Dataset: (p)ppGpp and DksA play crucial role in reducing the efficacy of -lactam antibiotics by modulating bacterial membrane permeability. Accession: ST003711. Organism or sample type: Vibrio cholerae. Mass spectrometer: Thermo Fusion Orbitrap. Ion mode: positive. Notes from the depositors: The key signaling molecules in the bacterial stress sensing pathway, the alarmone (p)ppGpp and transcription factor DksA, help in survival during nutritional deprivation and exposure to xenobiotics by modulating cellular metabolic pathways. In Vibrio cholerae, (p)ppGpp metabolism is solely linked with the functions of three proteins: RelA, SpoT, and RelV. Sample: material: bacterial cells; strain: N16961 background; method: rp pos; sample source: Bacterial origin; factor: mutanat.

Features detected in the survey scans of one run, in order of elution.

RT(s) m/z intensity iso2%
6 195.9665 4.8e3 -
10 93.0128 5.3e3 -
10 197.1165 3.4e3 -
11 163.0754 3.2e3 -
11 143.0340 3.1e3 -
13 117.0547 4.8e3 -
13 127.0347 2.9e3 -
15 171.1016 8.6e3 -
15 217.1588 4.2e3 -
15 124.1203 4.0e3 -
15 81.0530 3.0e3 -
17 142.1308 4.2e3 -
17 158.1257 4.1e3 -
17 104.0707 3.8e3 -
17 195.1016 3.3e3 -
19 226.1591 5.6e3 -
19 289.2374 4.6e3 -
19 306.2429 4.1e3 -
19 286.2822 3.8e3 -
19 95.0493 3.4e3 -
20 179.1059 5.4e3 -
20 189.1122 4.7e3 -
20 469.0992 4.7e3 -
20 145.0860 4.1e3 -
20 136.0757 3.8e3 -
22 136.1203 5.5e3 -
22 142.1672 3.9e3 -
22 179.1795 3.8e3 -
24 431.0683 4.4e3 -
24 141.0547 3.7e3 -
26 374.1033 7.7e3 -
26 194.1621 5.3e3 -
26 301.0588 4.2e3 -
26 219.2108 4.0e3 -
27 265.1799 4.8e3 -
27 321.3194 4.3e3 -
27 201.1122 4.2e3 -
27 267.2684 3.6e3 -
31 161.0122 2.6e4 -
33 162.9914 4.0e4 -
33 125.9863 2.7e4 -
33 166.9863 2.3e4 -
33 143.9968 1.6e4 -
33 149.0115 1.5e4 -
33 176.9707 1.3e4 -
33 203.0591 1.3e4 -
34 130.0864 2.7e4 -
36 175.1095 4.2e4 -
36 301.1412 4.2e4 -
36 441.2978 3.8e4 -
36 185.1149 3.3e4 -
36 225.1828 2.8e4 -
40 274.9904 3.0e4 -
42 192.9872 3.4e4 -
43 118.0864 4.0e4 -
43 324.0455 3.4e4 -
43 171.0053 1.9e4 -
43 97.0285 1.6e4 -
43 131.0340 1.3e4 -
45 261.0581 4.3e4 -
45 360.0691 3.6e4 -
45 113.0234 1.9e4 -
45 132.0656 1.3e4 -
45 99.0442 1.2e4 -
47 186.0761 3.8e4 -
47 115.0371 3.7e4 -
47 260.0532 2.8e4 -
47 405.0095 2.4e4 -
47 114.0551 1.6e4 -
47 138.0550 1.4e4 -
47 119.0855 1.1e4 -
47 589.0444 1.1e4 -
47 129.0659 8.3e3 -
49 429.0902 3.9e4 -
49 144.0656 3.2e4 -
49 707.2217 3.2e4 -
49 765.2060 2.8e4 -
49 127.0391 2.6e4 -
49 145.0496 2.6e4 -
49 173.0921 2.0e4 -
49 206.1023 2.0e4 -
49 163.0795 1.9e4 -
49 85.0286 1.6e4 -
49 163.0603 1.1e4 -
49 158.0812 7.7e3 -
49 159.1016 7.1e3 -
49 126.0550 6.0e3 -
50 522.2030 4.1e4 -
50 689.2110 4.1e4 -
50 391.1460 1.7e4 -
50 187.1077 1.3e4 -
50 206.0661 9.3e3 -
50 364.1350 6.8e3 -
52 652.0530 1.5e4 -
52 130.9652 1.4e4 -
52 128.0707 7.1e3 -
54 95.0857 3.7e4 -
54 217.0319 1.8e4 -
54 183.1015 8.6e3 -
54 129.0544 8.1e3 -
54 225.1845 6.6e3 -
54 330.0949 6.5e3 -
54 103.0390 5.1e3 -
54 153.0338 4.5e3 -
56 165.0910 3.6e4 -
56 233.9458 2.4e4 -
56 204.9923 1.7e4 -
56 172.9847 1.5e4 -
56 234.0973 1.5e4 -
56 362.9854 1.4e4 -
56 334.9962 1.2e4 -
56 243.2319 4.8e3 -
56 142.9481 4.6e3 -
56 299.1263 4.5e3 -
58 306.9973 3.8e4 -
58 170.0424 2.3e4 -
58 322.9698 1.8e4 -
58 203.0036 1.7e4 -
58 91.0391 9.5e3 -
58 404.9742 8.7e3 -
58 167.0914 8.1e3 -
58 270.9526 7.4e3 -
58 477.1464 5.6e3 -
58 161.0961 5.2e3 -
58 431.0682 5.0e3 -
58 179.1066 4.7e3 -
59 234.9536 2.7e4 -
59 321.9619 2.4e4 -
59 269.2475 2.1e4 -
59 341.0034 2.1e4 -
59 291.0198 1.5e4 -
59 441.0190 1.4e4 -
59 215.0162 7.8e3 -
59 328.9793 5.4e3 -
59 161.9814 4.3e3 -
59 223.1604 4.2e3 -
61 322.9928 2.7e4 -
61 347.0252 1.9e4 -
61 374.1031 7.7e3 -
61 299.0852 7.4e3 -
61 84.0809 5.1e3 -
61 254.9749 4.2e3 -
63 219.0976 3.1e4 -
63 256.9599 1.9e4 -
63 194.9902 1.7e4 -
63 180.9842 1.6e4 -
63 223.9437 1.2e4 -
63 237.0793 1.2e4 -
63 192.1053 7.8e3 -
63 139.0536 7.8e3 -
63 165.1386 5.1e3 -
63 201.1849 5.0e3 -
63 235.1541 5.0e3 -
65 162.9736 4.3e4 -
65 240.9875 4.0e4 -
65 484.2015 3.0e4 -
65 80.0207 2.5e4 -
65 178.9460 2.3e4 -
65 233.1570 2.0e4 -
65 165.0067 9.0e3 -
65 266.0871 6.9e3 -
65 181.0129 6.8e3 -
65 172.1413 3.9e3 -
66 196.1002 3.0e4 -
66 317.2122 8.1e3 -
66 130.1591 7.5e3 -
66 227.9383 6.6e3 -
66 165.1638 5.0e3 -
68 153.0537 3.6e4 -
68 136.0618 3.3e4 -
68 260.1970 1.4e4 -
68 245.0769 1.4e4 -
68 129.1023 7.7e3 -
68 153.0408 7.7e3 -
68 143.0816 4.6e3 -
68 272.2666 3.8e3 -
70 395.1424 3.8e4 -
70 244.0928 3.3e4 -
70 130.0863 1.7e4 -
70 392.3372 1.4e4 -
70 308.0643 7.1e3 -
70 404.1272 5.5e3 -
70 189.0870 5.1e3 -
72 349.0545 4.0e4 -
72 243.9777 1.9e4 -
72 259.0925 1.4e4 -
72 301.1508 1.3e4 -
72 375.2240 8.7e3 -
72 212.1255 8.0e3 -
72 167.0373 7.5e3 -
72 274.1875 7.2e3 -
72 398.0961 6.7e3 -
72 193.1219 6.1e3 -
72 373.0807 4.7e3 -
72 218.2196 4.1e3 -
73 196.9870 3.5e4 -
73 214.9976 3.3e4 -
73 212.9594 2.8e4 -
73 285.0411 2.5e4 -
73 205.0707 2.0e4 -
73 199.0200 1.5e4 -
73 441.1109 1.4e4 -
73 187.0601 1.4e4 -
73 229.0037 1.2e4 -
73 257.9570 1.1e4 -
73 263.0088 1.1e4 -
73 267.0588 1.1e4 -
73 320.1454 9.1e3 -
73 219.1340 8.2e3 -
73 211.0689 7.6e3 -
73 390.1371 7.4e3 -
73 371.0365 6.8e3 -
73 349.0675 4.6e3 -
75 373.1049 2.9e4 -
75 320.3160 2.3e4 -
75 240.1078 2.2e4 -
75 135.0166 1.7e4 -
75 141.0910 1.4e4 -
75 306.3003 1.3e4 -
75 370.0524 1.2e4 -
75 159.9692 9.0e3 -
75 70.0653 8.0e3 -
75 80.9480 7.4e3 -
75 254.9754 7.1e3 -
75 267.1320 6.5e3 -
75 147.0139 6.3e3 -
75 375.1017 6.1e3 -
75 141.0547 4.3e3 -
75 255.1956 4.0e3 -
77 261.0371 3.6e4 -
77 176.0554 1.6e4 -
77 172.9770 1.3e4 -
77 441.2978 1.3e4 -
77 198.0373 1.3e4 -
77 125.9863 1.1e4 -
77 281.2476 7.9e3 -
77 100.0758 6.5e3 -
77 237.1850 6.0e3 -
77 84.0809 5.6e3 -
77 215.2006 5.4e3 -
77 161.1173 5.3e3 -
79 330.0731 3.0e4 -
79 286.0898 1.6e4 -
79 278.1833 5.0e3 -
79 250.2014 4.6e3 -
79 112.0758 4.3e3 -
79 264.1080 4.2e3 -
79 158.0449 3.8e3 -
79 145.0860 3.4e3 -
81 125.0383 1.9e4 -
81 173.0801 4.8e3 -
82 168.0655 2.8e4 -
82 199.1077 8.0e3 -
82 137.0459 6.9e3 -
82 382.1722 6.2e3 -
82 271.0901 5.5e3 -
82 159.0652 5.0e3 -
82 384.2746 4.7e3 -
82 177.0071 4.2e3 -
82 81.0449 4.1e3 -
82 265.2163 3.7e3 -
84 104.0530 2.8e4 -
84 148.0428 1.1e4 -
84 702.0923 1.1e4 -
84 172.0403 9.7e3 -
84 250.1115 8.3e3 -
84 166.0533 7.0e3 -
84 307.1905 6.8e3 -
84 289.1506 6.7e3 -
84 124.0530 6.5e3 -
84 332.2796 5.0e3 -
86 680.1101 2.1e4 -
86 251.0697 1.1e4 -
86 303.1664 8.0e3 -
86 239.2370 7.2e3 -
86 223.1602 5.5e3 -
86 394.3471 4.9e3 -
86 207.1590 3.9e3 -
86 203.1278 3.8e3 -
88 131.0340 3.7e4 -
88 130.9653 2.0e4 -
88 232.9969 1.5e4 -
88 85.0286 1.4e4 -
88 276.1079 8.5e3 -
88 149.1325 8.5e3 -
88 236.0765 6.7e3 -
88 304.1141 5.1e3 -
88 310.2071 5.1e3 -
88 83.0493 4.6e3 -
88 243.2319 4.3e3 -
89 220.0816 2.0e4 -
89 185.1900 1.2e4 -
89 356.0693 1.1e4 -
89 103.0391 6.8e3 -
89 139.0386 5.6e3 -
89 195.9665 3.9e3 -
91 165.0910 3.9e4 -
91 331.2843 1.6e4 -
91 133.1012 1.4e4 -
91 223.1693 7.8e3 -
91 333.1769 5.9e3 -
91 373.0808 5.7e3 -
91 142.1672 4.7e3 -
91 285.2425 4.4e3 -
91 258.2510 4.3e3 -
91 100.1122 4.3e3 -
91 253.1799 4.2e3 -
91 105.9349 3.9e3 -
93 240.1078 1.3e4 -
93 221.0845 7.3e3 -
93 218.2196 7.1e3 -
93 129.0660 6.8e3 -
93 205.1223 4.5e3 -
93 142.1308 3.1e3 -
95 210.0608 4.4e4 -
95 129.0183 2.9e4 -
95 205.0707 2.3e4 -
95 175.0238 1.6e4 -
95 187.0601 1.3e4 -
95 139.0026 1.1e4 -
95 171.1016 9.0e3 -
95 173.1285 7.3e3 -
95 307.0337 5.3e3 -
95 236.2090 4.1e3 -
97 276.9868 2.0e4 -
97 147.0289 1.7e4 -
97 381.1018 1.4e4 -
97 291.9513 1.4e4 -
97 136.9532 1.3e4 -
97 236.9982 1.2e4 -
97 157.0132 7.5e3 -
97 267.1320 7.3e3 -
97 292.9591 6.4e3 -
97 97.0077 5.0e3 -
97 187.0966 4.8e3 -
97 139.1392 4.4e3 -
98 351.0548 1.5e4 -
98 262.9979 1.1e4 -
98 179.1066 6.0e3 -
98 174.1278 4.5e3 -
100 224.0778 1.9e4 -
100 296.0635 1.5e4 -
100 137.0261 1.0e4 -
100 333.0636 9.5e3 -
100 360.1165 8.6e3 -
100 367.0199 8.5e3 -
100 119.0353 7.5e3 -
100 373.0369 7.4e3 -
100 477.0422 7.0e3 -
100 205.1183 6.9e3 -
100 193.1220 6.9e3 -
100 119.0704 6.3e3 -
102 247.1289 3.5e4 -
102 274.0815 2.2e4 -
102 311.0403 1.6e4 -
102 298.1147 1.1e4 -
102 250.1299 1.1e4 -
102 122.0682 9.9e3 -
102 362.9801 9.2e3 -
102 357.0369 8.8e3 -
102 125.1326 8.6e3 -
102 224.1142 8.4e3 -
102 411.2968 7.7e3 -
102 225.0430 7.0e3 -
102 397.2811 6.2e3 -
102 215.2006 6.1e3 -
102 186.9914 4.9e3 -
102 173.0797 4.2e3 -
104 433.2787 1.7e4 -
104 220.9983 1.1e4 -
104 182.1037 1.0e4 -
104 419.2629 1.0e4 -
104 159.1129 8.5e3 -
104 320.1453 7.7e3 -
104 160.0248 6.7e3 -
104 187.1078 6.3e3 -
104 181.0097 6.1e3 -
104 243.2319 6.0e3 -
104 223.1603 5.7e3 -
104 520.1392 5.2e3 -
104 179.1063 4.5e3 -
104 151.9746 3.4e3 -
105 389.2144 6.0e3 -
105 197.1150 5.5e3 -
105 375.1017 5.2e3 -
105 201.1121 4.4e3 -
107 183.1012 9.0e3 -
107 368.0855 5.4e3 -
107 211.1329 4.3e3 -
109 180.0880 1.1e4 -
109 246.1449 1.1e4 -
109 246.1166 8.6e3 -
109 163.0614 7.7e3 -
109 253.2526 7.1e3 -
109 197.1165 4.9e3 -
111 152.0319 2.8e4 -
111 285.2789 2.4e4 -
111 258.2509 6.7e3 -
111 155.0816 5.5e3 -
111 392.2878 5.5e3 -
